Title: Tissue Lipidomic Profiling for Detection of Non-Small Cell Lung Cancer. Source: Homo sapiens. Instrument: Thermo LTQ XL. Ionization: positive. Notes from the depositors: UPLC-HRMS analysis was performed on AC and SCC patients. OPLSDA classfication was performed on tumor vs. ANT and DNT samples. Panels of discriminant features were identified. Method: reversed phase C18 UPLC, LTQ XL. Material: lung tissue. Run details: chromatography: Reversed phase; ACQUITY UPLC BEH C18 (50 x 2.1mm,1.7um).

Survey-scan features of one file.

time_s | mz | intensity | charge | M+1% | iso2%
474 | 379.0394 | 8.4e3 | - | - | -
474 | 1484.1023 | 7.7e3 | - | - | -
475 | 874.5402 | 1.9e4 | - | - | -
475 | 758.2427 | 1.7e4 | - | - | -
475 | 758.2856 | 1.5e4 | - | - | -
475 | 757.5756 | 1.3e4 | 2 | 68 | -
475 | 758.9653 | 1.3e4 | - | - | -
475 | 758.9452 | 1.3e4 | - | - | -
475 | 761.0270 | 9.2e3 | - | - | -
475 | 759.9587 | 8.8e3 | - | - | -
475 | 758.0638 | 8.5e3 | - | - | -
475 | 761.5969 | 3.5e4 | - | - | -
475 | 710.5146 | 1.5e4 | - | - | -
475 | 760.2674 | 1.2e4 | - | - | -
475 | 758.9279 | 1.1e4 | - | - | -
475 | 760.9498 | 9.6e3 | - | - | -
475 | 846.5450 | 9.1e3 | - | - | -
475 | 762.0121 | 8.0e3 | - | - | -
476 | 758.7327 | 3.3e4 | 1 | 50 | -
476 | 759.4895 | 3.1e4 | - | - | -
476 | 758.8692 | 2.0e4 | - | - | -
476 | 199.1095 | 1.8e4 | - | - | -
476 | 758.8399 | 1.6e4 | - | - | -
476 | 758.2727 | 1.4e4 | - | - | -
476 | 758.1527 | 1.3e4 | - | - | -
476 | 759.1905 | 1.2e4 | - | - | -
476 | 1172.3373 | 1.1e4 | - | - | -
476 | 760.9608 | 1.1e4 | - | - | -
476 | 761.0447 | 8.6e3 | - | - | -
476 | 760.9146 | 7.1e3 | - | - | -
476 | 759.2001 | 6.8e3 | - | - | -
476 | 761.2373 | 6.0e3 | - | - | -
477 | 758.7131 | 3.9e4 | - | - | -
477 | 199.1036 | 3.9e4 | - | - | -
477 | 758.4266 | 3.9e4 | 3 | 80 | -
477 | 273.5057 | 3.0e4 | - | - | -
477 | 794.0527 | 1.3e4 | - | - | -
477 | 197.3296 | 1.2e4 | - | - | -
477 | 618.0037 | 1.1e4 | - | - | -
477 | 241.4096 | 1.0e4 | - | - | -
477 | 755.3125 | 8.9e3 | - | - | -
477 | 796.4104 | 8.6e3 | - | - | -
478 | 758.4436 | 5.1e4 | - | - | -
478 | 758.6972 | 5.0e4 | 1 | 49 | -
478 | 758.8130 | 2.0e4 | 1 | 67 | -
478 | 759.4358 | 1.9e4 | - | - | -
478 | 758.8372 | 1.7e4 | - | - | -
478 | 965.6324 | 1.4e4 | - | - | -
478 | 758.9203 | 1.4e4 | 2 | 142 | -
478 | 758.2170 | 1.2e4 | - | - | -
478 | 758.2775 | 1.1e4 | - | - | -
478 | 760.8921 | 8.0e3 | - | - | -
478 | 190.7465 | 6.9e3 | - | - | -
479 | 197.2490 | 5.3e4 | - | - | -
479 | 189.8961 | 2.9e4 | - | - | -
479 | 758.3877 | 2.8e4 | 3 | 141 | -
479 | 758.7822 | 2.6e4 | - | - | -
479 | 820.5857 | 2.5e4 | - | - | -
479 | 759.7856 | 2.1e4 | - | - | -
479 | 429.1704 | 2.0e4 | - | - | -
479 | 758.8999 | 1.8e4 | - | - | -
479 | 784.4852 | 1.8e4 | - | - | -
479 | 1458.1385 | 1.7e4 | 1 | 76 | -
479 | 758.1946 | 1.6e4 | - | - | -
479 | 838.5600 | 1.6e4 | - | - | -
479 | 759.0046 | 1.5e4 | - | - | -
479 | 702.5815 | 1.5e4 | - | - | -
479 | 760.6321 | 1.4e4 | - | - | -
479 | 812.5460 | 1.2e4 | - | - | -
479 | 763.5900 | 1.1e4 | - | - | -
479 | 315.3117 | 1.0e4 | - | - | -
479 | 788.9858 | 9.6e3 | - | - | -
479 | 760.8757 | 9.1e3 | - | - | -
479 | 320.9888 | 7.8e3 | - | - | -
480 | 759.7122 | 1.9e4 | - | - | -
480 | 1478.1201 | 1.6e4 | - | - | -
480 | 171.5758 | 1.3e4 | - | - | -
480 | 197.1688 | 1.0e4 | - | - | -
481 | 199.1053 | 3.0e4 | - | - | -
481 | 785.6575 | 1.8e4 | - | - | -
481 | 758.1319 | 9.4e3 | - | - | -
481 | 1229.9556 | 9.1e3 | - | - | -
482 | 785.5562 | 5.4e4 | 1 | 18 | -
482 | 785.6311 | 3.9e4 | - | - | -
482 | 758.4584 | 3.5e4 | - | - | -
482 | 758.4194 | 2.4e4 | - | - | -
482 | 192.8564 | 1.4e4 | - | - | -
482 | 192.9786 | 6.8e3 | - | - | -
483 | 196.1493 | 2.5e4 | - | - | -
483 | 199.1062 | 2.0e4 | - | - | -
483 | 758.7938 | 1.9e4 | - | - | -
483 | 965.6436 | 1.5e4 | - | - | -
483 | 618.0137 | 1.4e4 | - | - | -
483 | 199.0986 | 1.3e4 | - | - | -
483 | 196.4000 | 1.2e4 | - | - | -
483 | 742.5784 | 1.1e4 | - | - | -
483 | 315.3150 | 1.0e4 | - | - | -
483 | 759.2858 | 1.0e4 | - | - | -
483 | 241.4137 | 1.0e4 | - | - | -
483 | 166.4567 | 8.7e3 | - | - | -
483 | 283.7540 | 5.2e4 | - | - | -
483 | 690.5092 | 4.8e4 | 1 | 35 | -
483 | 1480.0419 | 4.2e4 | 1 | 84 | 50
483 | 828.5603 | 3.6e4 | 1 | 38 | -
483 | 1474.0852 | 2.0e4 | 1 | 54 | 36
483 | 429.1765 | 1.8e4 | - | - | -
483 | 1479.1221 | 1.7e4 | - | - | -
483 | 783.0729 | 1.3e4 | - | - | -
483 | 1448.0734 | 1.3e4 | 1 | 103 | -
483 | 1472.0687 | 1.0e4 | 1 | 71 | -
483 | 821.5900 | 1.0e4 | - | - | -
483 | 169.3474 | 8.1e3 | - | - | -
483 | 524.5313 | 6.5e3 | - | - | -
483 | 787.1443 | 6.1e3 | - | - | -
484 | 806.5682 | 4.7e4 | 1 | 42 | -
484 | 784.6540 | 3.6e4 | 1 | 53 | -
484 | 197.2509 | 3.4e4 | - | - | -
484 | 784.4902 | 3.2e4 | - | - | -
484 | 784.6398 | 3.2e4 | - | - | -
484 | 758.4977 | 3.1e4 | - | - | -
484 | 784.6919 | 2.8e4 | 1 | 27 | -
484 | 784.5041 | 1.6e4 | - | - | -
484 | 784.4683 | 1.4e4 | - | - | -
484 | 785.6871 | 1.4e4 | - | - | -
484 | 784.3752 | 1.0e4 | 3 | 174 | -
484 | 174.2432 | 6.3e3 | - | - | -
484 | 197.3322 | 5.5e3 | - | - | -
485 | 1463.1560 | 5.5e4 | - | - | -
485 | 784.5270 | 3.3e4 | 1 | 44 | -
485 | 784.4420 | 1.5e4 | - | - | -
485 | 784.4251 | 1.3e4 | - | - | -
485 | 736.5884 | 1.2e4 | - | - | -
485 | 784.8296 | 7.9e3 | - | - | -
486 | 625.4967 | 6.4e3 | - | - | -
486 | 1456.0424 | 6.0e3 | 1 | 75 | -
487 | 1465.1569 | 1.5e4 | - | - | -
487 | 784.4928 | 1.3e4 | - | - | -
487 | 740.4965 | 1.0e4 | - | - | -
488 | 1464.1604 | 5.2e4 | 1 | 40 | -
488 | 1489.1731 | 5.1e4 | 1 | 84 | 44
488 | 784.5380 | 4.5e4 | 1 | 51 | 15
488 | 785.6365 | 3.1e4 | - | - | -
488 | 705.6325 | 2.6e4 | - | - | -
488 | 705.5670 | 2.4e4 | - | - | -
488 | 784.6603 | 2.4e4 | - | - | -
488 | 1445.1075 | 2.3e4 | 1 | 114 | 50
488 | 820.6128 | 2.2e4 | 1 | 24 | -
488 | 785.6481 | 1.5e4 | - | - | -
488 | 792.6090 | 1.3e4 | - | - | -
488 | 706.5469 | 1.2e4 | - | - | -
488 | 788.5200 | 7.3e3 | - | - | -
489 | 784.7371 | 9.0e3 | - | - | -
491 | 1471.1257 | 4.9e4 | 1 | 84 | 32
491 | 197.2527 | 2.7e4 | - | - | -
491 | 705.5281 | 1.1e4 | - | - | -
491 | 1410.1779 | 8.4e3 | 1 | 74 | -
491 | 728.5780 | 6.0e3 | - | - | -
491 | 842.6266 | 5.8e3 | 1 | 84 | -
491 | 282.2801 | 5.1e3 | - | - | -
491 | 556.5306 | 5.1e3 | - | - | -
491 | 627.5010 | 4.8e3 | - | - | -
492 | 705.5586 | 3.4e4 | - | - | -
492 | 123.0553 | 4.7e3 | - | - | -
493 | 766.5164 | 1.4e4 | - | - | -
493 | 176.4006 | 1.1e4 | - | - | -
493 | 698.5148 | 8.9e3 | - | - | -
493 | 808.6424 | 5.1e3 | - | - | -
493 | 824.6201 | 4.9e3 | - | - | -
493 | 810.5800 | 2.2e4 | - | - | -
493 | 810.6410 | 2.0e4 | - | - | -
493 | 781.6241 | 1.7e4 | 1 | 43 | -
493 | 766.5040 | 1.2e4 | - | - | -
494 | 810.6564 | 7.6e3 | - | - | -
494 | 1488.0462 | 7.5e3 | 1 | 90 | -
494 | 116.1434 | 5.2e3 | - | - | -
495 | 705.6268 | 3.7e4 | 1 | 54 | -
495 | 524.5046 | 2.7e4 | 1 | 37 | -
495 | 705.6543 | 1.5e4 | 1 | 38 | -
495 | 727.5744 | 1.4e4 | - | - | -
495 | 744.5574 | 7.8e3 | - | - | -
495 | 707.5425 | 6.6e3 | - | - | -
495 | 226.1518 | 5.9e3 | - | - | -
496 | 705.6206 | 5.2e4 | - | - | -
496 | 627.5364 | 3.5e4 | - | - | -
496 | 904.6335 | 2.2e4 | 1 | 39 | -
496 | 904.5542 | 2.2e4 | 1 | 50 | -
496 | 706.5673 | 2.0e4 | - | - | -
496 | 100.7350 | 1.7e4 | - | - | -
496 | 705.5364 | 1.6e4 | - | - | -
496 | 811.6370 | 1.5e4 | - | - | -
496 | 748.5026 | 1.4e4 | - | - | -
496 | 904.5341 | 1.1e4 | - | - | -
496 | 705.4796 | 9.4e3 | - | - | -
496 | 705.7034 | 8.9e3 | - | - | -
496 | 705.4920 | 7.6e3 | - | - | -
496 | 904.6793 | 7.2e3 | - | - | -
496 | 202.6534 | 6.2e3 | - | - | -
496 | 618.0234 | 6.1e3 | - | - | -
496 | 762.5997 | 5.5e3 | - | - | -
496 | 251.1444 | 5.1e3 | - | - | -
497 | 197.2528 | 2.5e4 | - | - | -
497 | 909.5476 | 1.6e4 | 1 | 66 | -
497 | 856.5832 | 1.6e4 | - | - | -
497 | 705.6429 | 1.4e4 | 1 | 42 | -
497 | 705.5415 | 1.2e4 | - | - | -
497 | 632.5262 | 6.6e3 | - | - | -
497 | 807.6385 | 6.6e3 | - | - | -
498 | 766.6039 | 4.0e4 | - | - | -
498 | 793.5586 | 3.1e4 | - | - | -
498 | 1453.1131 | 2.8e4 | 1 | 97 | 43
498 | 887.5655 | 2.7e4 | 1 | 67 | 18
498 | 930.6085 | 2.5e4 | 1 | 41 | -
498 | 705.6621 | 1.4e4 | - | - | -
498 | 199.1011 | 1.1e4 | - | - | -
498 | 810.6866 | 6.9e3 | - | - | -
498 | 1480.1186 | 5.2e3 | - | - | -
499 | 1496.0514 | 2.8e4 | 1 | 109 | 49
499 | 766.5234 | 1.5e4 | - | - | -
499 | 1472.1629 | 1.1e4 | - | - | -
499 | 957.5296 | 1.1e4 | 1 | 69 | -
499 | 766.6544 | 9.6e3 | - | - | -
499 | 429.1844 | 9.2e3 | - | - | -
499 | 199.0973 | 8.1e3 | - | - | -
499 | 766.6752 | 6.9e3 | - | - | -
499 | 830.5677 | 6.3e3 | - | - | -
499 | 789.5629 | 6.0e3 | - | - | -
499 | 197.1739 | 5.2e3 | - | - | -
499 | 241.4161 | 4.6e3 | - | - | -
500 | 748.5094 | 1.3e4 | - | - | -
500 | 766.6871 | 5.1e3 | - | - | -
500 | 808.5626 | 5.0e3 | - | - | -
500 | 766.6961 | 4.7e3 | - | - | -
501 | 766.4739 | 7.3e3 | - | - | -
501 | 788.5595 | 6.7e3 | - | - | -
501 | 1475.0923 | 5.3e3 | 1 | 71 | -
502 | 766.5017 | 9.2e3 | - | - | -
502 | 749.5629 | 6.7e3 | - | - | -
503 | 767.6055 | 2.0e4 | - | - | -
503 | 628.5398 | 1.4e4 | - | - | -
503 | 844.6227 | 9.7e3 | - | - | -
503 | 794.5622 | 8.6e3 | - | - | -
503 | 786.5609 | 7.1e3 | - | - | -
503 | 850.6336 | 6.2e3 | - | - | -
503 | 789.0100 | 5.1e3 | - | - | -
503 | 1425.1457 | 4.8e3 | - | - | -
504 | 1464.0456 | 2.6e4 | 1 | 105 | -
504 | 767.6283 | 1.1e4 | - | - | -
504 | 191.6468 | 8.6e3 | - | - | -
504 | 904.5389 | 8.1e3 | - | - | -
504 | 770.5123 | 6.2e3 | - | - | -
504 | 904.6943 | 5.8e3 | - | - | -
504 | 730.5181 | 5.2e3 | - | - | -
505 | 1486.1250 | 4.0e4 | 1 | 67 | 41
505 | 784.5172 | 2.7e4 | - | - | -
505 | 1468.0781 | 2.7e4 | 1 | 98 | 54
505 | 1482.0955 | 1.7e4 | - | - | -
505 | 720.4924 | 1.1e4 | - | - | -
505 | 1478.1209 | 8.6e3 | 1 | 105 | -
505 | 786.6250 | 8.1e3 | - | - | -
505 | 785.6899 | 7.8e3 | - | - | -
505 | 732.6111 | 7.7e3 | - | - | -
505 | 1484.1022 | 7.6e3 | - | - | -
505 | 965.6607 | 7.3e3 | - | - | -
505 | 758.6085 | 6.3e3 | - | - | -
506 | 1440.1043 | 1.6e4 | 1 | 83 | -
506 | 766.6258 | 1.4e4 | - | - | -
506 | 721.5865 | 1.2e4 | - | - | -
506 | 784.4782 | 1.2e4 | - | - | -
506 | 807.5718 | 1.0e4 | - | - | -
506 | 784.7411 | 8.6e3 | - | - | -
506 | 683.5467 | 6.9e3 | - | - | -
506 | 785.6580 | 1.3e4 | - | - | -
506 | 1494.0943 | 9.3e3 | 1 | 89 | -
506 | 716.5010 | 9.1e3 | - | - | -
506 | 784.4410 | 7.1e3 | - | - | -
506 | 784.7561 | 6.5e3 | - | - | -
507 | 723.5654 | 4.8e4 | 1 | 12 | -
507 | 784.4868 | 1.5e4 | - | - | -
507 | 793.6142 | 1.5e4 | - | - | -
507 | 719.5356 | 1.5e4 | - | - | -
507 | 784.6961 | 1.4e4 | 1 | 36 | -
507 | 784.5059 | 1.4e4 | - | - | -
507 | 767.6155 | 1.2e4 | - | - | -
507 | 199.1090 | 1.2e4 | - | - | -
507 | 1466.0518 | 1.1e4 | 1 | 60 | -
507 | 784.4190 | 1.0e4 | - | - | -
507 | 718.5651 | 9.6e3 | - | - | -
507 | 784.7129 | 9.2e3 | 1 | 70 | -
507 | 1465.1163 | 7.0e3 | - | - | -
507 | 736.5162 | 6.7e3 | 1 | 51 | -
507 | 1229.8763 | 6.6e3 | - | - | -
507 | 190.7530 | 5.1e3 | - | - | -
508 | 784.6569 | 3.5e4 | 1 | 48 | -
508 | 784.5253 | 3.3e4 | 1 | 32 | 12
508 | 1436.0720 | 2.7e4 | 1 | 76 | -
508 | 1483.0984 | 1.9e4 | - | - | -
508 | 785.5258 | 1.8e4 | 1 | 23 | -
508 | 1432.0409 | 1.7e4 | 1 | 104 | 40
508 | 785.6429 | 1.7e4 | - | - | -
508 | 784.6762 | 1.5e4 | 1 | 60 | -
508 | 784.6867 | 1.5e4 | 1 | 60 | -
508 | 766.6488 | 1.3e4 | - | - | -
508 | 1492.0708 | 1.3e4 | - | - | -
508 | 784.4322 | 1.3e4 | - | - | -
508 | 795.5987 | 1.2e4 | - | - | -
508 | 717.6153 | 8.7e3 | - | - | -
508 | 575.4710 | 8.7e3 | - | - | -
508 | 767.5219 | 7.9e3 | - | - | -
508 | 717.6264 | 6.3e3 | - | - | -
508 | 716.5820 | 6.0e3 | - | - | -
509 | 720.5842 | 2.7e4 | - | - | -
509 | 785.5513 | 2.6e4 | - | - | -
509 | 784.4009 | 6.8e3 | - | - | -
510 | 784.6651 | 2.9e4 | 1 | 59 | -
510 | 785.5057 | 8.5e3 | - | - | -
510 | 786.5697 | 7.9e3 | - | - | -
510 | 1478.0508 | 7.3e3 | 1 | 121 | 46
510 | 720.4815 | 7.2e3 | - | - | -
510 | 720.6476 | 7.2e3 | - | - | -
510 | 784.7730 | 5.8e3 | - | - | -
510 | 785.4768 | 5.5e3 | - | - | -
510 | 738.5082 | 5.1e3 | - | - | -
510 | 779.5432 | 5.1e3 | - | - | -
510 | 777.5556 | 4.7e3 | - | - | -
511 | 740.5466 | 2.6e4 | - | - | -
511 | 1490.0610 | 1.7e4 | 1 | 131 | -
511 | 682.5429 | 1.4e4 | - | - | -
511 | 720.6154 | 1.4e4 | - | - | -
511 | 720.4949 | 1.3e4 | - | - | -
511 | 731.6084 | 1.2e4 | - | - | -
511 | 886.5827 | 1.2e4 | - | - | -
511 | 1438.0803 | 1.1e4 | - | - | -
511 | 180.1415 | 7.9e3 | - | - | -
511 | 965.6765 | 7.8e3 | - | - | -
511 | 575.4808 | 7.0e3 | - | - | -
511 | 811.5777 | 6.8e3 | - | - | -
511 | 784.7935 | 6.2e3 | - | - | -
511 | 618.0338 | 6.0e3 | - | - | -
511 | 785.7483 | 6.0e3 | - | - | -
511 | 575.4938 | 5.8e3 | - | - | -
511 | 184.0738 | 5.4e3 | - | - | -
511 | 1474.0874 | 5.4e3 | - | - | -
511 | 495.5704 | 5.4e3 | - | - | -
512 | 1458.0566 | 4.5e4 | 1 | 96 | 44
512 | 784.6349 | 4.3e4 | 1 | 70 | -
512 | 1462.0905 | 3.5e4 | 1 | 97 | 48
512 | 197.2481 | 2.8e4 | - | - | -
512 | 720.5253 | 2.6e4 | - | - | -
512 | 785.5553 | 2.5e4 | - | - | -
512 | 199.1058 | 1.4e4 | - | - | -
512 | 429.1920 | 1.2e4 | - | - | -
512 | 721.5933 | 9.0e3 | - | - | -
512 | 1466.1188 | 8.7e3 | 1 | 126 | -
512 | 746.6117 | 7.2e3 | - | - | -
512 | 905.5580 | 6.7e3 | - | - | -
512 | 197.3284 | 6.7e3 | - | - | -
512 | 707.5440 | 5.0e3 | - | - | -
512 | 524.5301 | 4.7e3 | - | - | -
513 | 742.5092 | 1.2e4 | 1 | 54 | -
513 | 784.7042 | 9.5e3 | - | - | -
513 | 315.3264 | 5.9e3 | - | - | -
514 | 601.4848 | 1.1e4 | - | - | -
514 | 784.4432 | 7.6e3 | - | - | -
514 | 741.5495 | 7.0e3 | - | - | -
514 | 241.4221 | 5.3e3 | - | - | -
515 | 1484.0717 | 3.3e4 | - | - | -
515 | 784.5212 | 1.8e4 | - | - | -
515 | 273.5057 | 1.3e4 | - | - | -
515 | 720.4971 | 8.2e3 | - | - | -
515 | 1459.1228 | 7.2e3 | - | - | -
516 | 784.6462 | 1.5e4 | - | - | -
516 | 494.5671 | 1.0e4 | - | - | -
516 | 811.5854 | 9.3e3 | - | - | -
516 | 778.5408 | 8.5e3 | - | - | -
516 | 810.6759 | 8.3e3 | - | - | -
516 | 1493.1315 | 4.6e3 | - | - | -
517 | 749.5813 | 2.4e4 | - | - | -
517 | 810.6425 | 1.9e4 | - | - | -
517 | 199.1117 | 9.3e3 | - | - | -
517 | 719.5374 | 9.0e3 | - | - | -
517 | 749.6187 | 8.6e3 | 1 | 51 | -
517 | 832.5844 | 8.4e3 | - | - | -
517 | 810.5455 | 7.2e3 | - | - | -
517 | 742.4910 | 6.1e3 | - | - | -
517 | 746.5050 | 6.1e3 | - | - | -
518 | 1485.0755 | 2.8e4 | 1 | 62 | 21
518 | 764.5380 | 2.0e4 | - | - | -
518 | 746.6000 | 1.7e4 | - | - | -
518 | 1488.1031 | 1.7e4 | 1 | 83 | 70
518 | 554.5150 | 1.1e4 | - | - | -
518 | 883.6023 | 9.6e3 | - | - | -
518 | 601.4996 | 9.0e3 | - | - | -
518 | 810.6562 | 8.0e3 | - | - | -
518 | 811.5707 | 7.2e3 | - | - | -
518 | 796.5481 | 7.0e3 | - | - | -
518 | 810.5568 | 6.3e3 | - | - | -
518 | 1496.1035 | 4.9e3 | - | - | -
518 | 757.6246 | 4.6e3 | - | - | -
518 | 796.5640 | 1.1e4 | - | - | -
518 | 122.0965 | 5.2e3 | - | - | -
